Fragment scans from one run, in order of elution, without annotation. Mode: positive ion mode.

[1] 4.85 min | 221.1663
strong (>30%): 149.0219 179.1190
medium (5-30%): 139.0517 160.9704 161.1037 176.9801 177.0558 180.1493 193.0382 221.1674

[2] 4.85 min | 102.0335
strong (>30%): 79.0238 88.0238 89.0238 97.0312
medium (5-30%): 96.9646 97.1154

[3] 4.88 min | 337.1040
strong (>30%): 337.0992
medium (5-30%): 110.0982 179.1795 189.1198 200.0531 225.1473 239.1764 248.1786 303.2006 303.2317

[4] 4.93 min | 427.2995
strong (>30%): 170.1190 207.0214 225.1477 226.1597 239.0719 279.0250 281.2477 357.2313 381.0582 425.2855

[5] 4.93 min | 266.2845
strong (>30%): 125.0329 184.0797 194.1282 203.1309 221.0941 225.1495 225.1862 226.0282 227.0785 237.1026

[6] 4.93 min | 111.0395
strong (>30%): 87.0046 88.0224 97.0311 99.0142

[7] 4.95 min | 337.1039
strong (>30%): 80.9441 136.0697 144.9886 192.9445 257.1515 262.0630 298.1163 318.1760 319.2798 335.2260

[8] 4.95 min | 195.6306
strong (>30%): 82.9452 85.0991 129.0639 131.0273 136.0720 141.0020 149.9763 157.0997 175.1233 184.1175

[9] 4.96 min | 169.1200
strong (>30%): 97.0626 98.0208 111.1206 129.0684 129.1272 141.0705 145.9597 167.1143 169.1197
medium (5-30%): 151.0152

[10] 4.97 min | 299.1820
strong (>30%): 80.9459 215.0059 221.2212 230.0509 236.0294 241.0309 257.2419 280.0920 283.2048 299.1864

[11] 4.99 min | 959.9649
strong (>30%): 686.7804 737.8616 959.9626
medium (5-30%): 419.4962 569.0710 664.2535 752.8848 753.2721 767.1174 788.8253

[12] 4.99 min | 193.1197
strong (>30%): 96.0819 137.0595 152.9293 167.0963 167.9789 177.0174 182.1027 193.1182
medium (5-30%): 175.9768

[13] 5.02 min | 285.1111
strong (>30%): 135.0441
medium (5-30%): 80.9495 125.0574 136.0470 136.1046 161.9634 183.2096 211.0916 249.9451 267.1433

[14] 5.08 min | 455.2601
strong (>30%): 239.1253
medium (5-30%): 135.0512 240.1288 247.0211 248.9276 305.8301 356.0935 382.8881 397.1944 429.3002

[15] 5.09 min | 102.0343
strong (>30%): 88.0236 97.0289
medium (5-30%): 78.9391 79.0146 79.0398 84.0460 84.9506

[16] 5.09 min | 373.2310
strong (>30%): 373.2353
medium (5-30%): 96.9255 149.0549 151.9792 157.0848 239.1245 239.1548 316.9785 362.6849 371.2419

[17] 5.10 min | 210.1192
strong (>30%): 102.0509 167.0474 169.1118 196.1304

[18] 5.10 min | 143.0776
strong (>30%): 81.9092 84.9598 88.0214 97.0998 102.0308 118.9728 123.0644 125.9860 127.0751 143.0763

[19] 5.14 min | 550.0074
strong (>30%): 236.9614 309.0190 323.2236 378.0946 510.0034 519.4849 527.0032 527.4902 532.0062 548.0316

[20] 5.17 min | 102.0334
strong (>30%): 79.0182 88.0231 97.0272
medium (5-30%): 81.8966 100.0305 100.0332
weak (<5%): 79.1070 88.0923 94.1045

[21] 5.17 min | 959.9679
strong (>30%): 154.0918 169.1222 369.8492 422.1714 469.8784 794.8723 823.4969 901.2384 936.3193 959.9595

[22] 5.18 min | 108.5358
strong (>30%): 98.5123
medium (5-30%): 87.0060 90.9456 91.0537 97.5156
weak (<5%): 99.6473

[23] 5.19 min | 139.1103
strong (>30%): 120.9761 139.1128
medium (5-30%): 121.0614

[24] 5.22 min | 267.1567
strong (>30%): 98.9855 196.0968 225.1472 249.7437 267.1573
medium (5-30%): 223.0135 225.0040 226.1267 233.1517 251.1815

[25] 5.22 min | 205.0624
strong (>30%): 158.9990 165.9289 175.1206 184.1227 187.9813 188.1231 196.1303
medium (5-30%): 193.8290 202.1335

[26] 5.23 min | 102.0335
strong (>30%): 79.0198 84.9597 88.0242 97.0292
medium (5-30%): 99.0666

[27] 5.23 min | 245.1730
strong (>30%): 121.0984 126.0351 157.1201 185.1176 189.1360 202.0883 205.0594 205.1434 212.1701 215.0173

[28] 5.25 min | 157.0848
strong (>30%): 93.0736 95.0925 106.9894 130.0572 139.1140 157.0827
medium (5-30%): 97.0625 97.0998 121.0963 129.0954

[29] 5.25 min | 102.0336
strong (>30%): 79.0159 88.0220 97.0268 100.0326

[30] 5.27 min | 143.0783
strong (>30%): 84.9598 97.9925 125.9847 132.0737 141.0751 143.0798

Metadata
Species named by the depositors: Homo sapiens
MS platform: maXis
Preparation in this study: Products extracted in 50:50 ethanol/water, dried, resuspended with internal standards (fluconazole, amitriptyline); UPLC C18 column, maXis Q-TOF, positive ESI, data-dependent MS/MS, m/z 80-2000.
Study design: Personal beauty products brought in by volunteers were analysed by LC-MS/MS to catalogue ingredients that later appear on skin. The products were sampled before the study (T0) and when volunteers returned to their normal routine (weeks 7-9). Each run is one product from one volunteer.
Sample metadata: material: personal beauty product; method: UPLC-Q-TOF maXis positive mode
Dataset: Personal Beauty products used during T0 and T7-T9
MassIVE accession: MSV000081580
